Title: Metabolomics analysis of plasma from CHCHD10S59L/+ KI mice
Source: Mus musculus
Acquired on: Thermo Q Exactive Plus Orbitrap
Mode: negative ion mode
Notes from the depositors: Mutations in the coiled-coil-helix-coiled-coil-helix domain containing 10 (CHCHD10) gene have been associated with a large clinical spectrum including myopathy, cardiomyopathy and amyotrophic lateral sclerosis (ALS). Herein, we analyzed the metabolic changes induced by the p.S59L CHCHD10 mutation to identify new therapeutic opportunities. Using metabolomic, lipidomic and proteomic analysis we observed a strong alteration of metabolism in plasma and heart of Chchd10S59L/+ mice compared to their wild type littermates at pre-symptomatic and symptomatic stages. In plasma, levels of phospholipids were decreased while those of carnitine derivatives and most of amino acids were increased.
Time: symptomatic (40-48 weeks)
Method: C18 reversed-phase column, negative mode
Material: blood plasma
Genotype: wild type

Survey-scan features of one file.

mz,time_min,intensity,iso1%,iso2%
378.919,14.01,2.4e6,9,-
128.949,14.01,1.8e6,-,-
241.217,14.01,1.5e6,21,-
452.924,14.01,1.4e6,11,-
446.907,14.01,1.2e6,11,-
89.023,14.01,1.2e6,-,-
100.925,14.01,1.2e6,7,-
117.918,14.02,5.3e6,-,-
144.923,14.02,3.9e6,-,-
117.927,14.03,3.0e6,10,-
514.285,14.04,4.8e7,28,4
582.273,14.04,6.1e6,-,-
650.260,14.04,2.2e6,-,-
349.275,14.05,1.3e6,22,-
554.347,14.06,2.4e6,-,-
117.918,14.06,2.0e6,-,-
583.276,14.06,1.9e6,18,5
664.421,14.07,1.8e6,36,-
117.918,14.10,1.6e6,-,-
117.918,14.12,1.4e6,-,-
117.918,14.15,1.6e6,-,-
327.233,14.15,2.2e7,23,3
395.221,14.15,2.9e6,28,-
303.233,14.18,1.7e7,21,2
371.221,14.18,2.4e6,21,3
279.233,14.21,1.3e7,19,2
379.159,14.21,3.3e6,24,2
347.221,14.21,3.2e6,21,2
415.208,14.22,2.3e6,21,4
409.191,14.22,1.4e6,23,4
597.359,14.24,2.3e6,46,13
511.412,14.24,2.1e6,33,5
117.918,14.30,1.7e6,-,-
117.918,14.32,1.6e6,-,-
852.562,14.35,2.4e6,46,-
327.291,14.42,2.1e6,23,-
568.363,14.43,6.1e7,30,6
636.350,14.43,7.9e6,31,-
704.338,14.43,2.8e6,35,10
255.233,14.47,5.9e6,18,1
323.221,14.47,3.3e6,18,2
391.209,14.47,1.7e6,22,-
385.191,14.47,1.2e6,21,-
355.159,14.48,4.9e6,22,2
594.378,14.59,2.4e6,32,8
117.918,14.59,1.6e6,-,-
381.174,14.63,2.9e6,26,3
417.224,14.63,1.6e6,25,3
411.207,14.63,1.3e6,22,-
281.249,14.64,9.0e6,19,2
349.236,14.64,2.5e6,20,-
131.943,14.67,1.2e6,-,-
294.183,14.67,1.4e6,10,-
293.180,14.73,1.0e7,-,-
131.943,14.87,1.2e6,-,-
131.943,14.90,1.2e6,-,-
117.918,14.92,1.7e6,-,-
283.265,15.08,2.9e6,20,2
351.252,15.08,1.3e6,24,3
383.190,15.09,3.6e6,24,3
447.135,15.09,3.5e6,-,-
834.552,15.15,2.8e6,48,-
833.540,15.24,1.9e6,-,-
832.536,15.27,4.1e6,-,-
325.185,15.36,2.8e6,20,5
818.557,15.48,2.8e6,48,13
535.386,15.70,1.7e6,-,-
860.568,15.70,1.4e6,-,-
816.541,15.71,1.9e6,-,-
457.373,15.75,8.5e6,30,2
385.315,15.75,1.2e6,28,-
337.206,15.98,1.9e6,-,-
519.391,16.31,1.6e6,34,10
115.920,16.39,1.6e8,-,-
130.943,16.39,3.4e7,1,2
116.920,16.39,1.8e7,7,1
99.925,16.39,9.5e6,-,-
113.925,16.39,7.9e6,-,-
117.918,16.39,4.9e6,2,-
132.922,16.39,4.2e6,-,-
131.943,16.39,3.5e6,7,-
128.949,16.39,1.7e6,-,-
256.156,16.39,1.5e6,11,-
224.129,16.39,1.2e6,-,-
549.402,16.39,4.7e6,38,8
485.274,16.39,4.6e6,51,16
381.232,16.39,4.6e6,20,5
530.271,16.39,3.8e6,41,10
337.206,16.39,2.6e6,21,22
514.276,16.39,1.6e6,39,11
